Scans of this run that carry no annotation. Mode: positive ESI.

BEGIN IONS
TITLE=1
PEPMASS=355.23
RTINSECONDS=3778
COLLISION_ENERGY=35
195.13 3
236.92 4
249.36 3
313.99 63
319.34 7
331.64 6
337.23 100
338.08 5
END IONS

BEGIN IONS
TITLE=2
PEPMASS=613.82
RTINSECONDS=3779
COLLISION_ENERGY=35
165.86 26
292.91 35
325.33 26
425.29 25
469.07 22
476.81 43
525.36 42
538.59 18
541.52 43
545.38 100
568.58 17
595.11 62
596.02 78
597.44 16
END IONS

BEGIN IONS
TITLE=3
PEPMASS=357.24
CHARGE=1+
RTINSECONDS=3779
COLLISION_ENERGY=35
247.09 7
268.29 8
296.21 6
310.43 5
315.17 3
324.56 8
341.16 100
342.46 3
END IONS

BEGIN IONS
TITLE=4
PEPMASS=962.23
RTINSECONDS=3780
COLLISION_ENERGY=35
421.83 13
729.56 23
935.67 45
944.07 100
END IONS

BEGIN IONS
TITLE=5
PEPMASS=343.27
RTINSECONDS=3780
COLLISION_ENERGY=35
294.16 4
325.34 100
END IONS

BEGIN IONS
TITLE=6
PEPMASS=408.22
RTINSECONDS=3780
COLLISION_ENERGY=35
169.12 39
275.00 23
323.39 37
328.74 17
337.13 35
355.21 20
359.38 37
362.62 24
363.58 36
367.12 17
372.05 16
373.14 32
390.32 100
391.28 91
END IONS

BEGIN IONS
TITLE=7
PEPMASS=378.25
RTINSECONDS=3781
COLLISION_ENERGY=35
145.13 15
151.13 20
154.98 22
209.32 16
289.11 21
295.24 14
325.36 16
342.02 22
343.18 54
347.12 15
351.21 14
359.95 63
360.98 100
363.02 14
END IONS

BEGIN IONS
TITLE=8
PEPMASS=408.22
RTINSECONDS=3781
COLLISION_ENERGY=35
122.99 22
223.03 26
228.92 21
235.74 22
242.00 22
256.87 45
287.02 42
313.65 25
329.24 22
359.47 28
364.15 24
373.12 23
390.39 41
391.18 100
END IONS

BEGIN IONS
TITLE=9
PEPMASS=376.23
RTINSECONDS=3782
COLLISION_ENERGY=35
177.07 23
214.54 22
250.75 20
254.95 21
285.15 77
296.13 24
299.14 22
327.18 100
330.00 30
340.42 22
341.17 54
344.80 31
357.90 42
358.65 70
END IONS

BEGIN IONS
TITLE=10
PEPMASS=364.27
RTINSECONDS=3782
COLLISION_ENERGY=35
164.73 17
170.97 19
190.93 19
249.35 21
250.26 14
273.89 15
304.43 26
315.04 18
317.83 26
318.77 21
328.39 15
346.24 100
347.06 53
355.64 14
END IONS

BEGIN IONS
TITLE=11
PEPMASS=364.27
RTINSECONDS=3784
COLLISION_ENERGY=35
156.68 24
214.91 12
265.99 16
278.98 18
300.73 17
306.09 9
311.36 10
315.13 32
321.05 15
323.12 9
328.32 22
346.02 100
347.10 51
352.63 12
END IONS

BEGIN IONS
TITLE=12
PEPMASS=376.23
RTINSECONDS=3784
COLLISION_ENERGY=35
164.99 13
185.00 10
209.16 11
309.34 18
327.21 100
330.65 16
332.24 12
335.18 12
336.39 10
340.79 49
341.42 11
345.50 32
358.15 64
359.13 91
END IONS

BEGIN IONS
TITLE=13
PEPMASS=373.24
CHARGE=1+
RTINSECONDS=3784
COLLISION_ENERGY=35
135.23 5
265.31 6
267.35 5
279.39 6
281.38 16
297.14 4
309.29 6
313.38 6
327.04 23
336.60 8
337.24 16
338.38 5
355.23 100
363.99 7
END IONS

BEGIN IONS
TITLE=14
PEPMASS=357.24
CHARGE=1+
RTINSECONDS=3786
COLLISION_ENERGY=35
315.21 6
316.00 4
321.26 13
339.37 100
END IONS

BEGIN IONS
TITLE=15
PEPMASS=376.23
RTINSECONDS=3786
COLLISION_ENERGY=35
183.31 20
236.94 18
255.07 37
291.33 16
305.50 16
309.10 17
325.32 27
327.26 30
335.26 19
340.33 20
341.09 100
353.00 33
358.32 43
359.06 63
END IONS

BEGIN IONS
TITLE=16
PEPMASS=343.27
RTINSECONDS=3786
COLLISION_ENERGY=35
306.94 5
307.58 3
321.94 4
325.25 100
326.21 4
END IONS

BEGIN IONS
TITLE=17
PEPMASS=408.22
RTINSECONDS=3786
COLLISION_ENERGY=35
155.10 22
163.22 18
194.91 14
257.13 14
283.16 14
286.70 59
341.30 14
359.02 15
367.17 26
372.70 16
377.30 13
390.31 84
390.99 100
391.59 14
END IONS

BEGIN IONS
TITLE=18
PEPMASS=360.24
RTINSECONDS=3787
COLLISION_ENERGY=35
143.07 20
198.66 21
203.25 30
211.14 15
238.93 13
243.88 26
271.33 14
289.35 39
297.24 16
298.81 15
315.09 19
325.01 18
342.15 72
343.05 100
END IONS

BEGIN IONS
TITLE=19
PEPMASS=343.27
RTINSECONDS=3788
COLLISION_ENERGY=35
302.25 4
307.33 6
325.36 100
END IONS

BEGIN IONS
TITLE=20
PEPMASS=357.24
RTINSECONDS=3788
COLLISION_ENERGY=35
321.23 10
339.19 100
344.81 3
END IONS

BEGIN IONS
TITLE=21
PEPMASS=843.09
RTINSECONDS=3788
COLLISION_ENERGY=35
313.52 22
381.80 23
494.51 100
656.65 19
824.33 90
END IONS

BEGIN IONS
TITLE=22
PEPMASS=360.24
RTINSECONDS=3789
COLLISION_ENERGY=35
193.16 38
197.04 12
225.06 14
249.37 22
253.31 17
254.97 17
271.21 24
289.24 46
293.52 15
307.30 11
311.12 19
324.97 39
342.21 100
343.30 25
END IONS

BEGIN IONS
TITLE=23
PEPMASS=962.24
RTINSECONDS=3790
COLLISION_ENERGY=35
915.61 45
922.05 100
925.86 9
940.25 72
944.74 13
END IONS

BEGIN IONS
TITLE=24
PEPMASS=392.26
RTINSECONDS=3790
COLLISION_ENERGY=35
137.26 22
140.86 21
148.99 100
150.05 33
153.11 16
167.06 43
168.00 22
188.21 11
279.05 32
279.91 83
328.57 12
343.07 32
357.13 23
374.28 56
END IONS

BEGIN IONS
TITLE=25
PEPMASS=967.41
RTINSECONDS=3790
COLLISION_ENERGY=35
647.57 9
761.41 16
911.66 16
943.50 100
END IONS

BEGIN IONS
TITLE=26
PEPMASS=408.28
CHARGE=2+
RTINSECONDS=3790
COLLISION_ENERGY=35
182.85 79
202.75 25
223.08 100
357.24 50
390.52 90
END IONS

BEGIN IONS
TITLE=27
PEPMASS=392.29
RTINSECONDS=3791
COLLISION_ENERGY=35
149.02 100
150.04 30
156.95 25
158.49 23
205.57 30
278.63 38
279.66 65
280.32 29
306.11 24
329.06 28
357.22 52
364.21 21
374.23 97
375.10 24
END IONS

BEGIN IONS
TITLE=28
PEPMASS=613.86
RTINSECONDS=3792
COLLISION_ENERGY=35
235.23 29
311.41 52
340.29 17
373.70 52
383.40 26
455.54 42
477.42 16
577.40 53
578.13 48
581.16 43
587.84 53
595.22 82
596.60 100
600.56 68
END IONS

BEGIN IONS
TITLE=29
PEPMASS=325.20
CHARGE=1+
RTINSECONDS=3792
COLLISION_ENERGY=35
212.26 4
213.18 3
268.17 33
269.22 100
289.25 5
307.18 25
END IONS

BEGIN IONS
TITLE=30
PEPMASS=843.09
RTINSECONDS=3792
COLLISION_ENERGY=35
296.56 100
END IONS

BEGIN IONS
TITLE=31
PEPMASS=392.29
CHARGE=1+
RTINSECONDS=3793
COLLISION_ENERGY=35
134.98 18
148.95 100
150.07 41
166.92 35
179.25 27
207.19 23
261.50 27
278.94 45
279.94 64
332.34 21
343.18 51
357.11 21
374.23 62
375.15 26
END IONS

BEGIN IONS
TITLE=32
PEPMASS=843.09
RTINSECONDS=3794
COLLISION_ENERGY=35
564.51 34
662.08 43
684.92 100
709.85 36
800.10 27
814.83 15
823.09 32
END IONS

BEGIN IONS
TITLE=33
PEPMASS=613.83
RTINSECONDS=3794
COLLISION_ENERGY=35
158.70 12
311.12 29
321.15 65
363.05 27
488.84 20
518.75 25
525.50 5
539.48 34
560.28 8
577.98 43
579.03 14
585.46 7
595.06 100
596.30 23
END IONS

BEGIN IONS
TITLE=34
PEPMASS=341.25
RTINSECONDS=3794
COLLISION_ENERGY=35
121.18 3
129.12 4
140.74 5
173.09 7
183.16 4
205.32 4
209.16 9
209.98 5
225.29 5
226.99 5
237.98 4
249.56 5
323.28 100
341.34 5
END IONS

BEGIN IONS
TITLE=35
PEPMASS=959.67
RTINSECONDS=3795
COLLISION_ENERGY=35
500.75 7
546.73 20
601.23 100
624.53 7
648.31 6
691.62 8
771.74 16
826.51 18
935.37 12
938.90 12
941.04 40
959.32 24
END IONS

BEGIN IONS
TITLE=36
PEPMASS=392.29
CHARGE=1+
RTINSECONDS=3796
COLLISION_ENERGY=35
148.99 58
150.04 42
167.02 65
168.00 43
177.14 19
260.55 24
261.25 17
278.99 41
280.04 100
306.39 18
356.79 32
358.18 26
374.42 27
375.19 29
END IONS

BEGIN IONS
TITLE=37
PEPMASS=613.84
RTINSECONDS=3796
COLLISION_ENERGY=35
311.48 23
324.98 45
381.52 66
451.27 100
467.17 66
567.30 74
572.52 64
591.26 90
596.32 86
END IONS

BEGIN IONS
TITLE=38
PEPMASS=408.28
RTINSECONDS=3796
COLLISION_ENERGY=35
201.21 15
243.29 15
286.82 9
304.42 10
309.20 11
345.65 25
358.16 20
359.22 45
372.23 29
373.40 16
387.49 35
390.16 100
391.21 58
392.50 17
END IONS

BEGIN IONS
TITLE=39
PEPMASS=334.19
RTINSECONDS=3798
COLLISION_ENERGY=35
99.01 31
122.96 30
139.07 24
166.95 24
170.95 42
266.93 31
285.06 69
288.63 60
290.14 70
298.72 33
305.65 42
306.33 44
316.16 100
317.00 37
END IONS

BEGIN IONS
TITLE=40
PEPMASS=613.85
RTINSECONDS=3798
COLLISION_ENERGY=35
312.70 27
333.53 21
355.85 68
357.91 35
412.52 25
413.34 29
433.36 15
441.27 41
481.17 36
510.24 24
555.16 57
569.30 47
577.45 21
595.43 100
END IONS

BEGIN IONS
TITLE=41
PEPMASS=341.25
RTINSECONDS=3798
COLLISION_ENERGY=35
247.26 5
295.10 3
305.30 7
323.22 100
END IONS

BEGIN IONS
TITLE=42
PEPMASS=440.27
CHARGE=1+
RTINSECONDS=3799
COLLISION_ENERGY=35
136.61 47
166.42 45
185.62 27
216.06 39
219.30 71
235.03 32
351.18 94
353.57 20
386.81 45
404.80 59
422.37 100
END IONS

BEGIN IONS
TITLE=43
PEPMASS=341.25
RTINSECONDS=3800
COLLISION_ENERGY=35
205.19 3
247.21 8
295.11 5
305.16 4
323.23 100
END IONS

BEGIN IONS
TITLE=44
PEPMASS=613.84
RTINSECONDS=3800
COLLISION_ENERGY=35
381.23 41
427.40 37
430.03 40
433.49 35
486.90 29
524.27 66
537.86 100
542.97 68
544.60 77
577.20 43
577.82 34
584.46 50
595.27 73
596.10 97
END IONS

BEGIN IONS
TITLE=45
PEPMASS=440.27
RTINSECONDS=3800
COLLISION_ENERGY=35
253.06 21
295.02 16
322.35 34
329.03 22
353.23 30
356.40 43
379.22 23
383.27 29
391.23 20
399.08 16
404.29 18
405.00 17
416.57 19
422.15 100
END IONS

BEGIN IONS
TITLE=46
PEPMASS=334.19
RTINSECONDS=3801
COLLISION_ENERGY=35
97.08 21
113.27 44
114.65 18
120.83 60
166.60 19
170.93 26
246.08 18
263.34 48
267.10 23
271.02 30
288.13 28
293.08 38
302.96 35
317.09 100
END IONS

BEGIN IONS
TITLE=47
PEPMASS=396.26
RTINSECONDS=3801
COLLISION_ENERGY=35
127.22 22
131.10 21
156.15 16
216.91 16
268.11 8
272.75 7
299.32 7
337.33 6
347.01 9
351.90 8
355.30 18
363.36 48
378.29 100
387.35 23
END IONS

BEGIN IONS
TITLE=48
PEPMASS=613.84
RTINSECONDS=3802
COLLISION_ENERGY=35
407.20 49
576.85 100
577.79 43
596.40 100
END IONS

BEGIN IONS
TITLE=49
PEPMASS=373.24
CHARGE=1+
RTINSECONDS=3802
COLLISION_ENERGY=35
135.17 7
170.74 8
199.40 5
231.17 7
261.53 4
265.38 11
279.17 6
281.17 8
313.52 4
336.86 16
337.51 4
355.19 100
355.91 8
363.57 7
END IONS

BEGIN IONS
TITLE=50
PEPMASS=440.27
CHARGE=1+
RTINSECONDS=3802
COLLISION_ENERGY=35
158.70 32
207.23 21
251.18 46
284.01 22
313.14 20
341.36 29
353.22 63
366.31 39
393.50 34
394.41 36
396.14 28
414.51 33
421.38 51
423.12 100
END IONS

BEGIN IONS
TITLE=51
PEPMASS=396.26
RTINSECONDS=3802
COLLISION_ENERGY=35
135.15 10
152.88 5
176.95 4
213.08 11
318.93 4
334.25 11
342.78 5
347.21 4
350.29 6
354.35 6
360.77 11
370.20 13
378.35 100
379.33 23
END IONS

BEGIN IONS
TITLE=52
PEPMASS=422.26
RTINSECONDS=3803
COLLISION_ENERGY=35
155.04 35
165.20 31
222.00 38
233.03 20
235.15 44
255.32 69
291.48 31
337.49 90
338.96 39
387.30 78
390.98 65
404.31 100
405.06 35
408.67 62
END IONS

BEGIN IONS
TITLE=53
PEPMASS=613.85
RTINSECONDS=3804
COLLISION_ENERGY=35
305.36 17
527.07 44
555.64 51
561.32 49
568.28 55
581.39 55
586.29 24
593.40 84
594.20 48
595.09 100
595.94 65
END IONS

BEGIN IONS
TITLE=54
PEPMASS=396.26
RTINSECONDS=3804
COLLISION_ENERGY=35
139.19 100
150.85 42
177.26 26
255.00 27
257.33 50
309.74 49
312.25 56
339.27 59
359.91 90
378.32 49
END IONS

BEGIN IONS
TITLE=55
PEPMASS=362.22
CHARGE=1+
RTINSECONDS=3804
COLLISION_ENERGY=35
218.06 22
219.43 21
231.24 31
243.09 41
292.47 21
314.90 31
319.41 29
320.64 24
323.17 80
324.98 36
328.31 100
329.10 46
345.55 51
346.22 38
END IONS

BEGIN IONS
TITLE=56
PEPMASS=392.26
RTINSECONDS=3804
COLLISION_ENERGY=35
135.17 19
149.02 99
167.06 23
169.10 42
233.94 15
244.90 15
261.89 15
268.97 58
279.81 100
281.40 34
339.08 38
355.72 36
357.15 80
374.39 36
END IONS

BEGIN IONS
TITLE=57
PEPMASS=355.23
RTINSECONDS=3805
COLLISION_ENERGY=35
168.96 3
225.09 4
253.27 3
281.12 3
295.07 8
297.25 3
307.18 8
309.32 3
313.77 60
319.17 7
331.85 6
336.66 10
337.33 100
END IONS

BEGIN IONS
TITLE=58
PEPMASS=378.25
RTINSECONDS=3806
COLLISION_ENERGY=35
137.00 55
142.80 31
144.96 38
161.20 61
193.28 71
199.23 31
231.10 47
314.82 29
321.20 36
335.22 33
342.71 58
350.62 36
360.23 100
361.20 66
END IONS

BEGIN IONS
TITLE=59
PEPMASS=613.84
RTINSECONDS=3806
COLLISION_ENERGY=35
285.06 22
333.46 48
393.39 100
411.03 16
415.15 21
423.21 15
465.13 23
551.02 68
555.02 15
567.07 47
577.22 67
577.85 72
587.93 65
595.15 48
END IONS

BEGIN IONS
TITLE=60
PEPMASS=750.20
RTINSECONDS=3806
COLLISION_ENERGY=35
696.14 100
END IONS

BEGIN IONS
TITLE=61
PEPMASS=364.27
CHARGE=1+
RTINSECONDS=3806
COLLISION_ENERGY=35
139.17 14
151.07 30
165.06 21
203.37 35
221.28 15
223.21 75
277.91 23
283.85 34
301.02 32
309.79 25
312.88 23
328.88 23
333.12 61
346.48 100
END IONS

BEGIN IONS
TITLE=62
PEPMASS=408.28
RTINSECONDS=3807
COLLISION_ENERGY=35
241.16 14
243.31 12
295.25 22
323.17 13
332.31 18
341.37 26
355.25 15
356.79 16
359.41 14
361.89 12
364.09 17
366.95 25
390.41 100
391.31 72
END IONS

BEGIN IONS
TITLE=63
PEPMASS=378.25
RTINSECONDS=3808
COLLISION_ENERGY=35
136.95 23
181.10 32
207.29 27
216.80 24
288.91 47
329.00 22
333.40 23
337.23 29
341.57 17
342.35 26
343.07 70
360.14 76
361.06 100
362.09 38
END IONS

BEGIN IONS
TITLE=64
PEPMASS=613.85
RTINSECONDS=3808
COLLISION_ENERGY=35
197.22 32
274.45 33
394.32 29
437.32 49
471.07 31
491.11 23
505.02 26
533.33 25
539.56 22
582.04 20
595.53 71
596.49 36
604.78 63
613.56 100
END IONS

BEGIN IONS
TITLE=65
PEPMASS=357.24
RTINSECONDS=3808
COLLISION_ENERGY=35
315.76 3
321.29 11
339.23 100
340.00 4
END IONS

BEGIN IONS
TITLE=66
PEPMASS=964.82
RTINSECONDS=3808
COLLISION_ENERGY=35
452.70 49
649.65 49
808.98 28
867.45 16
910.11 88
916.48 36
947.26 100
END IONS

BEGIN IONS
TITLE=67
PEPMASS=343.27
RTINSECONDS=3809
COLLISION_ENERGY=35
302.01 3
307.93 3
325.24 100
END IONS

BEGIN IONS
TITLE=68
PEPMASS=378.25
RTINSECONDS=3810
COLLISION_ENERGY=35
132.83 17
139.04 17
144.79 28
148.91 17
171.13 17
183.16 26
281.18 15
289.03 45
342.06 19
342.92 42
349.88 17
360.12 100
360.92 61
368.71 18
END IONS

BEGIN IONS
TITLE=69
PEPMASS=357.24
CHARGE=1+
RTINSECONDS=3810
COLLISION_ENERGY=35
263.31 3
269.22 4
290.07 6
321.28 7
339.20 100
340.14 3
END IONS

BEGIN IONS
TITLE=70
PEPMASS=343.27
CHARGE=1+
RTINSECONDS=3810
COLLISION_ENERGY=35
325.27 100
END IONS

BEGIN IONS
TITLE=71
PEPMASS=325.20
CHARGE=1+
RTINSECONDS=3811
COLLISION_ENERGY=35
268.07 20
269.24 100
289.27 3
307.12 26
END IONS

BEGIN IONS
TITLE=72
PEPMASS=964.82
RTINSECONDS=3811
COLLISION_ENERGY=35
683.63 33
838.60 6
897.72 6
929.35 8
935.01 100
946.34 35
END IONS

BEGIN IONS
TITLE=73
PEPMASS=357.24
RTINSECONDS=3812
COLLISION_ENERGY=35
315.74 4
321.32 8
339.20 100
END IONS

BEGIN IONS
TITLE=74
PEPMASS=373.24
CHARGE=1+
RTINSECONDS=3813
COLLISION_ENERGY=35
126.99 5
239.46 5
266.70 8
279.29 8
281.18 5
309.31 3
326.96 10
332.21 10
337.21 7
342.31 5
345.11 3
355.17 100
356.24 4
363.65 6
END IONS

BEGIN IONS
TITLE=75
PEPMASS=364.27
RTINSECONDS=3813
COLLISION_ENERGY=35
141.04 21
147.25 16
165.25 21
173.12 18
208.99 21
258.16 16
275.49 29
300.80 18
319.79 22
323.26 56
329.22 23
333.30 61
346.12 76
347.04 100
END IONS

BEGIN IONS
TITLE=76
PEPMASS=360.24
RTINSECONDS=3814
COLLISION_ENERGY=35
169.01 14
190.89 18
271.26 25
288.64 14
289.26 33
293.30 17
300.99 15
311.01 32
324.87 96
329.10 24
338.51 19
341.66 48
342.29 100
343.09 52
END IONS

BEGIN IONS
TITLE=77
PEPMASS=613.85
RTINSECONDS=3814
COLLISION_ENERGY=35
441.45 33
497.31 76
529.58 42
539.95 36
555.20 55
567.44 96
571.09 53
572.19 77
575.91 77
583.48 33
595.08 28
595.68 100
599.24 64
613.67 28
END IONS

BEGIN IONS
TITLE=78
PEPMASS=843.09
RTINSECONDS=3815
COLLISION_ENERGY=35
771.12 80
772.95 100
END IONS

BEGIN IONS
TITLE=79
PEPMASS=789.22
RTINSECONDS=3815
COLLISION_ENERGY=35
604.66 18
659.33 40
744.52 62
751.46 100
772.13 26
END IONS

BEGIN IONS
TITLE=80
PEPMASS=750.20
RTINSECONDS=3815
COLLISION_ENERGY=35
353.02 17
360.06 44
393.43 12
436.94 39
486.17 32
513.16 38
533.42 23
593.58 34
699.01 19
708.97 46
716.32 30
720.59 38
732.12 100
741.28 42
END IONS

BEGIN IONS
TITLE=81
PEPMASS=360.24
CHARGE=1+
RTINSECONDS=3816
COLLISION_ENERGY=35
251.28 9
252.29 12
254.89 14
266.20 11
289.24 38
307.44 10
311.08 13
315.29 10
324.31 12
324.99 64
329.03 15
341.48 46
342.55 100
343.48 8
END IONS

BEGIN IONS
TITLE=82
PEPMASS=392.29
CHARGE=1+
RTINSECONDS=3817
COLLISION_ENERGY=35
149.06 74
153.11 22
260.21 21
261.70 43
279.00 52
279.94 86
336.83 34
343.28 32
357.30 21
360.41 24
361.14 23
374.14 44
375.08 100
384.22 54
END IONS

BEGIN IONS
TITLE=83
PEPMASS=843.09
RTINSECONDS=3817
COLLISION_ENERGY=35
576.64 33
596.55 41
653.55 100
789.22 87
END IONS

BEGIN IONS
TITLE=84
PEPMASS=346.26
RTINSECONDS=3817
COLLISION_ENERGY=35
173.23 28
182.98 28
211.14 37
241.11 23
275.25 63
279.27 23
283.24 21
293.21 69
297.24 61
302.64 68
310.94 53
315.00 78
328.16 100
329.14 82
END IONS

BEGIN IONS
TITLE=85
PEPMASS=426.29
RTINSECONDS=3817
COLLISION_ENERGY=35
182.17 14
259.32 16
278.14 18
313.24 23
324.17 16
328.08 30
345.19 13
366.21 43
367.43 20
368.26 18
382.07 12
395.45 13
408.06 100
409.28 23
END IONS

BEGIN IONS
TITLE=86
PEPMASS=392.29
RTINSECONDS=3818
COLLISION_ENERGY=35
113.77 22
148.99 100
149.99 43
166.85 20
192.55 25
226.30 25
245.16 24
260.49 21
280.09 54
346.02 19
351.16 22
356.95 25
374.79 58
375.49 22
END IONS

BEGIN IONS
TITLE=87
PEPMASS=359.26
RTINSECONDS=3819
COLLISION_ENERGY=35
159.22 8
168.23 5
227.24 11
257.00 8
285.20 14
309.86 7
315.46 8
323.52 7
341.18 100
END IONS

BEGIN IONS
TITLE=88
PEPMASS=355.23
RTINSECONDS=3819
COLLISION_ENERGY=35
184.91 3
207.21 5
225.24 8
257.24 4
261.17 7
267.20 4
313.89 56
319.18 11
331.81 7
337.23 100
END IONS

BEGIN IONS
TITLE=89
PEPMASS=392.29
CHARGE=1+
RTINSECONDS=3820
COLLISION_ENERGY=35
149.08 100
150.04 17
167.36 20
260.59 37
279.78 53
321.21 13
326.80 11
328.95 17
342.45 27
343.24 27
351.27 14
371.96 12
374.40 59
375.23 49
END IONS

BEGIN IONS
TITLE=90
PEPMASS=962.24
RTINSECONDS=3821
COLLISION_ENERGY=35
591.16 16
857.86 100
866.59 93
942.81 67
943.52 35
END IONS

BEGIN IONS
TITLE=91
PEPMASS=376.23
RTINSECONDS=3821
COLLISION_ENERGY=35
134.86 37
137.04 32
154.88 18
235.03 34
237.34 62
243.15 19
251.12 20
263.19 21
305.56 28
327.15 100
341.02 43
357.48 79
358.81 40
359.52 13
END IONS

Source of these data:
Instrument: LTQ-FT (Thermo Fisher Scientific)
Sample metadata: blank or medium control
Dataset: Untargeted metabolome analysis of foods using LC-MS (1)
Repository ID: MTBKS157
